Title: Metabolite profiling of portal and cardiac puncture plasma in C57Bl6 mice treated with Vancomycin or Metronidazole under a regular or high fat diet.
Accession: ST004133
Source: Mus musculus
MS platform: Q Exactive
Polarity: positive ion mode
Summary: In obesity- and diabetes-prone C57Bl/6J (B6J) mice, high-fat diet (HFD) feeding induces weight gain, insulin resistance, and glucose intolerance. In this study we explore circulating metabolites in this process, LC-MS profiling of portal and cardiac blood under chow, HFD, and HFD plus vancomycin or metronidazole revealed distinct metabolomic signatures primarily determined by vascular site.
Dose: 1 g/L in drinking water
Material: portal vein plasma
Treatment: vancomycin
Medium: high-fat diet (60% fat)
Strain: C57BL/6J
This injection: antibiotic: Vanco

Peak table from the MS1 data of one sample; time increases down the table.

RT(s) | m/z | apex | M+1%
313 | 514.369 | 3.2e5 | 96
313 | 256.174 | 5.8e5 | -
313 | 280.148 | 1.3e6 | -
313 | 544.886 | 4.7e5 | 39
313 | 141.000 | 4.4e5 | -
313 | 435.308 | 3.5e5 | -
313 | 273.046 | 1.3e6 | -
313 | 103.050 | 5.1e5 | -
313 | 130.060 | 4.2e5 | -
313 | 733.512 | 4.1e5 | -
313 | 762.531 | 2.2e5 | 45
314 | 653.960 | 8.2e5 | -
314 | 223.987 | 2.9e5 | -
314 | 496.270 | 1.9e5 | 38
314 | 495.020 | 3.1e5 | -
315 | 624.437 | 1.0e6 | 67
315 | 260.073 | 5.4e5 | -
315 | 238.092 | 3.2e5 | -
315 | 74.096 | 2.6e6 | -
315 | 515.363 | 5.5e5 | -
315 | 734.014 | 3.0e5 | -
315 | 114.091 | 2.4e5 | -
315 | 495.355 | 2.3e5 | -
316 | 402.267 | 4.0e5 | 18
316 | 576.391 | 2.3e5 | -
316 | 625.440 | 3.2e5 | -
316 | 515.865 | 3.2e5 | 41
316 | 196.153 | 3.2e5 | -
317 | 158.026 | 1.3e6 | -
317 | 80.020 | 1.2e6 | -
317 | 595.919 | 6.3e5 | -
317 | 567.736 | 2.0e5 | -
317 | 548.391 | 2.2e5 | -
318 | 704.491 | 7.0e5 | 71
318 | 257.111 | 3.0e5 | 13
318 | 596.421 | 2.5e5 | -
318 | 182.984 | 3.7e5 | -
319 | 74.096 | 2.7e6 | -
319 | 595.417 | 1.0e6 | -
319 | 80.020 | 1.0e6 | -
319 | 675.470 | 8.5e5 | 39
319 | 215.092 | 1.6e6 | -
319 | 550.626 | 8.2e5 | 43
320 | 518.351 | 3.4e5 | -
320 | 529.043 | 3.2e5 | -
320 | 120.047 | 4.9e5 | -
320 | 567.400 | 2.2e5 | 42
320 | 233.062 | 7.6e5 | 10
321 | 566.397 | 7.6e5 | 66
321 | 486.343 | 3.8e5 | 41
321 | 529.378 | 3.2e5 | -
321 | 211.043 | 2.8e5 | -
321 | 245.073 | 2.3e5 | 10
321 | 675.972 | 6.2e5 | 16
323 | 80.020 | 8.9e5 | -
323 | 537.377 | 4.3e5 | -
323 | 296.043 | 2.7e5 | -
323 | 364.119 | 1.9e5 | -
323 | 74.096 | 2.8e6 | -
323 | 646.450 | 9.5e5 | 65
323 | 190.049 | 9.0e5 | 10
323 | 81.025 | 2.7e5 | -
323 | 755.524 | 2.6e5 | 90
323 | 173.077 | 2.1e5 | -
323 | 220.062 | 5.0e5 | 11
323 | 509.696 | 4.6e5 | 82
323 | 244.060 | 3.2e5 | -
323 | 83.060 | 7.5e5 | -
323 | 527.400 | 2.0e5 | 19
323 | 141.958 | 1.9e5 | -
324 | 81.025 | 2.1e5 | -
324 | 130.049 | 2.4e5 | -
325 | 727.006 | 4.3e5 | -
325 | 74.096 | 2.8e6 | -
325 | 80.020 | 7.9e5 | -
325 | 460.309 | 4.7e5 | -
325 | 647.454 | 2.6e5 | 7
325 | 510.365 | 1.9e5 | -
325 | 457.322 | 2.9e5 | 47
325 | 617.429 | 8.5e5 | -
325 | 490.683 | 2.8e5 | -
325 | 202.986 | 2.8e5 | -
325 | 173.128 | 2.7e5 | -
325 | 563.065 | 2.3e5 | 103
325 | 267.135 | 2.1e5 | -
326 | 120.011 | 5.0e5 | -
326 | 122.026 | 2.8e5 | -
326 | 222.078 | 2.2e5 | -
326 | 726.504 | 4.5e5 | 50
326 | 223.964 | 3.6e5 | -
326 | 544.387 | 2.0e5 | -
326 | 203.979 | 7.5e5 | -
326 | 490.349 | 3.3e5 | -
326 | 144.008 | 3.0e5 | -
326 | 183.112 | 8.3e5 | -
326 | 219.009 | 7.5e5 | -
326 | 198.184 | 4.4e5 | -
326 | 537.878 | 2.6e5 | -
326 | 214.084 | 2.3e5 | -
327 | 617.931 | 5.3e5 | 47
